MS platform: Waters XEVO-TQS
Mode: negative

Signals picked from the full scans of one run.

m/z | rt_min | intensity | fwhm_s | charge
478.979 | 0.40 | 2.2e6 | 16 | -
172.020 | 0.44 | 9.8e6 | 45 | -
171.828 | 0.44 | 9.7e6 | 45 | -
171.700 | 0.48 | 9.6e6 | 42 | -
158.832 | 0.48 | 3.6e6 | 40 | -
136.168 | 0.48 | 1.9e6 | 55 | -
158.511 | 0.53 | 3.3e6 | 32 | -
172.404 | 0.53 | 2.6e6 | 61 | -
120.802 | 0.53 | 2.0e6 | 13 | -
88.790 | 0.53 | 1.9e6 | 34 | -
171.892 | 0.57 | 1.3e7 | 29 | -
171.764 | 0.57 | 1.1e7 | 21 | -
171.636 | 0.57 | 9.1e6 | 42 | -
172.148 | 0.57 | 8.9e6 | 21 | -
171.572 | 0.57 | 7.7e6 | 29 | -
172.212 | 0.57 | 7.0e6 | 24 | -
158.447 | 0.57 | 2.9e6 | 45 | -
146.667 | 0.57 | 2.9e6 | 21 | -
159.152 | 0.57 | 2.8e6 | 18 | -
134.567 | 0.57 | 2.6e6 | 37 | -
227.078 | 0.57 | 2.4e6 | 42 | -
134.887 | 0.57 | 2.3e6 | 42 | -
135.143 | 0.57 | 2.2e6 | 32 | -
125.924 | 0.57 | 1.8e6 | 34 | -
171.956 | 0.62 | 1.1e7 | 29 | -
171.508 | 0.62 | 8.1e6 | 24 | -
172.084 | 0.62 | 7.6e6 | 55 | -
171.444 | 0.62 | 6.0e6 | 61 | -
158.960 | 0.62 | 3.7e6 | 29 | -
159.088 | 0.62 | 3.6e6 | 37 | -
116.512 | 0.62 | 3.5e6 | 24 | -
264.913 | 0.62 | 3.1e6 | 8 | -
140.457 | 0.62 | 2.1e6 | 66 | -
159.280 | 0.62 | 1.9e6 | 42 | -
282.838 | 0.66 | 3.1e7 | 11 | -
283.094 | 0.66 | 3.1e7 | 11 | -
283.030 | 0.66 | 2.9e7 | 11 | -
282.902 | 0.66 | 2.8e7 | 11 | -
283.158 | 0.66 | 2.8e7 | 11 | -
282.774 | 0.66 | 2.8e7 | 11 | -
283.222 | 0.66 | 2.5e7 | 11 | -
282.966 | 0.66 | 2.5e7 | 11 | -
283.414 | 0.66 | 2.4e7 | 11 | -
282.710 | 0.66 | 2.3e7 | 11 | -
283.478 | 0.66 | 2.3e7 | 11 | -
283.286 | 0.66 | 2.3e7 | 11 | -
283.350 | 0.66 | 2.2e7 | 11 | -
282.646 | 0.66 | 1.7e7 | 11 | -
283.542 | 0.66 | 1.6e7 | 11 | -
283.606 | 0.66 | 1.2e7 | 11 | -
284.118 | 0.66 | 7.4e6 | 8 | -
283.990 | 0.66 | 6.8e6 | 11 | -
283.862 | 0.66 | 6.3e6 | 21 | -
284.374 | 0.66 | 6.2e6 | 11 | -
282.582 | 0.66 | 5.5e6 | 16 | -
283.926 | 0.66 | 5.4e6 | 16 | -
284.310 | 0.66 | 5.2e6 | 13 | -
283.670 | 0.66 | 4.6e6 | 13 | -
284.054 | 0.66 | 4.4e6 | 21 | -
116.833 | 0.66 | 4.0e6 | 29 | -
159.024 | 0.66 | 3.8e6 | 24 | -
134.631 | 0.66 | 3.8e6 | 32 | -
135.015 | 0.66 | 3.2e6 | 24 | -
134.823 | 0.66 | 3.1e6 | 58 | -
284.182 | 0.66 | 3.0e6 | 29 | -
134.503 | 0.66 | 3.0e6 | 45 | -
134.695 | 0.66 | 2.5e6 | 26 | -
151.597 | 0.66 | 2.3e6 | 53 | -
254.734 | 0.70 | 1.6e7 | 11 | -
254.670 | 0.70 | 1.3e7 | 11 | -
255.566 | 0.70 | 7.0e6 | 53 | -
254.606 | 0.70 | 4.8e6 | 16 | -
256.078 | 0.70 | 3.9e6 | 13 | -
171.380 | 0.70 | 3.3e6 | 97 | -
158.575 | 0.70 | 3.2e6 | 34 | -
255.758 | 0.70 | 2.6e6 | 18 | -
134.759 | 0.70 | 2.4e6 | 24 | -
227.334 | 0.70 | 1.8e6 | 34 | -
172.340 | 0.75 | 4.0e6 | 13 | -
156.847 | 0.75 | 1.9e6 | 45 | -
269.138 | 0.75 | 1.8e6 | 16 | -
134.951 | 0.79 | 2.7e6 | 37 | -
173.236 | 0.79 | 1.8e6 | 58 | -
172.276 | 0.88 | 4.9e6 | 42 | -
135.655 | 0.88 | 2.0e6 | 32 | -
121.186 | 0.88 | 1.8e6 | 24 | -
158.768 | 0.92 | 2.9e6 | 61 | -
479.555 | 0.92 | 2.8e6 | 37 | -
284.054 | 0.92 | 2.2e6 | 21 | -
89.174 | 0.92 | 1.9e6 | 50 | -
171.316 | 1.01 | 2.0e6 | 61 | -
172.980 | 1.05 | 3.6e6 | 13 | -
267.025 | 1.05 | 3.3e6 | 21 | -
168.883 | 1.05 | 2.1e6 | 24 | -
92.695 | 1.14 | 2.8e6 | 16 | -
256.398 | 1.14 | 2.3e6 | 21 | -
92.823 | 1.14 | 2.0e6 | 47 | -
255.694 | 1.14 | 1.9e6 | 76 | -
88.982 | 1.14 | 1.8e6 | 26 | -
168.627 | 1.19 | 2.1e6 | 97 | -
